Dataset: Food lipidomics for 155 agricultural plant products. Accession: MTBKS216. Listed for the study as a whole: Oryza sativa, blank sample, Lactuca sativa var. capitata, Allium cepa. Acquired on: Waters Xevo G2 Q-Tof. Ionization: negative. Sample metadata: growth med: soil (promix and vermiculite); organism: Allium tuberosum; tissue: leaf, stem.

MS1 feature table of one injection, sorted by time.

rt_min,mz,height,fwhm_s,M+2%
5.10,868.522,3.1e2,2,-
5.10,829.579,2.6e2,2,-
5.10,861.630,2.0e2,2,-
5.11,926.632,4.0e2,3,-
5.11,804.565,3.9e2,4,-
5.11,857.616,3.9e2,2,-
5.11,255.830,2.7e2,2,-
5.11,142.884,2.5e2,4,-
5.11,999.523,6.4e2,2,-
5.11,695.475,4.6e2,2,-
5.11,199.804,4.6e2,3,-
5.11,219.851,3.1e2,3,-
5.11,864.638,2.6e2,1,-
5.12,910.595,5.3e2,3,-
5.12,831.592,4.4e2,4,-
5.12,127.054,3.2e2,2,-
5.12,1085.513,3.0e2,5,-
5.12,1021.498,7.5e2,4,-
5.12,669.448,7.0e2,2,-
5.12,1014.522,3.6e2,2,-
5.12,854.595,3.3e2,2,-
5.12,611.559,2.6e2,1,-
5.12,1021.486,6.6e2,1,-
5.12,860.628,6.5e2,4,-
5.12,219.953,5.6e2,1,-
5.12,864.572,2.9e2,3,-
5.12,1037.531,2.6e2,4,-
5.13,669.460,6.9e2,4,-
5.13,830.593,6.4e2,4,-
5.13,829.596,2.2e2,2,-
5.13,764.608,3.8e2,2,-
5.14,1022.497,4.3e2,6,-
5.14,1226.814,2.8e2,3,-
5.15,1083.508,5.9e2,3,-
5.15,101.933,2.3e2,4,-
5.16,1020.567,4.6e2,6,-
5.17,1006.547,4.7e2,6,-
5.17,257.822,3.4e2,5,-
5.17,802.549,2.8e2,3,-
5.18,1080.411,8.1e2,7,-
5.18,936.513,7.5e2,7,-
5.18,1037.452,6.0e2,9,-
5.18,931.510,4.9e2,12,-
5.18,993.543,3.3e2,9,-
5.18,974.546,3.2e2,6,-
5.20,1287.917,6.4e2,6,-
5.20,935.524,4.9e2,7,-
5.20,944.538,3.7e2,7,-
5.20,1026.553,3.2e2,9,-
5.20,1015.534,2.8e2,7,-
5.20,1097.478,2.7e2,9,-
5.22,1079.409,6.8e2,7,-
5.22,940.922,6.1e2,7,-
5.22,1028.432,3.9e2,5,-
5.26,195.809,5.8e2,7,-
5.26,1007.536,5.6e2,13,-
5.26,1496.030,5.0e2,5,-
5.26,1025.559,3.4e2,9,-
5.28,1022.527,6.6e2,6,-
5.28,1055.506,4.9e2,6,-
5.28,134.895,4.3e2,10,-
5.28,1009.544,3.9e2,8,-
5.28,1498.051,3.7e2,7,-
5.28,1069.392,3.2e2,9,-
5.28,320.715,3.2e2,16,-
5.28,144.880,3.2e2,10,-
5.28,259.821,3.2e2,5,-
5.28,891.678,3.1e2,5,-
5.29,1004.553,6.4e2,4,-
5.29,962.555,4.9e2,4,-
5.29,967.536,3.2e2,9,-
5.29,1011.567,2.4e2,8,-
5.31,322.716,4.9e2,4,-
5.31,1021.582,3.9e2,9,-
5.31,320.720,2.5e2,5,-
5.33,1002.658,6.8e2,5,-
5.33,769.572,3.9e2,10,-
5.34,671.471,6.5e2,4,-
5.34,693.442,2.8e2,7,-
5.34,199.806,2.6e2,7,-
5.35,995.567,7.1e2,5,-
5.35,912.656,6.5e2,5,-
5.35,695.460,5.7e2,4,-
5.35,1194.814,5.6e2,3,-
5.35,830.604,5.4e2,5,-
5.35,982.557,3.1e2,2,-
5.35,860.629,2.2e2,3,-
5.36,802.568,7.8e2,7,-
5.36,654.607,4.8e2,3,-
5.36,200.854,3.0e2,4,-
5.36,586.523,2.7e2,4,-
5.36,914.689,2.1e2,5,-
5.37,784.584,5.6e2,3,-
5.37,952.533,5.0e2,3,-
5.37,830.586,3.3e2,3,-
5.37,691.590,2.5e2,4,-
5.38,700.612,7.6e2,5,-
5.38,763.612,4.7e2,3,-
5.38,575.483,3.8e2,2,-
5.38,655.622,2.8e2,3,-
